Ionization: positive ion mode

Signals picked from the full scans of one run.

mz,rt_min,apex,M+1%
149.063,0.85,7.0e1,-
423.933,0.85,1.1e1,-
320.956,0.86,1.3e1,-
118.085,0.87,5.2e1,-
127.039,0.87,5.2e1,-
159.049,0.89,4.7e1,-
202.955,0.89,2.0e1,-
114.974,0.89,1.7e1,-
114.070,0.90,1.0e1,-
264.020,0.92,5.4e1,-
111.045,0.93,5.1e1,-
134.047,0.93,3.7e1,-
161.090,0.93,3.3e1,-
725.198,0.94,6.5e1,-
115.039,0.94,4.6e1,-
740.160,0.94,3.4e1,-
542.140,0.94,3.2e1,-
106.052,0.94,1.6e1,-
361.136,0.95,7.0e1,-
1032.298,0.95,6.9e1,-
109.027,0.95,5.7e1,-
489.191,0.95,5.2e1,-
558.077,0.96,6.4e1,-
136.062,0.96,5.9e1,-
275.994,0.96,5.6e1,-
265.011,0.96,4.3e1,-
414.049,0.96,4.0e1,-
485.114,0.96,2.8e1,-
146.091,0.96,6.8e1,-
836.118,0.96,5.1e1,-
839.129,0.96,2.5e1,-
386.034,0.96,2.0e1,-
531.056,0.97,4.1e1,-
776.110,0.97,3.4e1,-
859.121,0.98,6.4e1,-
499.115,0.98,3.8e1,-
553.056,0.98,3.6e1,-
174.892,1.00,2.2e1,-
115.042,1.00,1.6e1,-
518.994,1.01,1.9e1,-
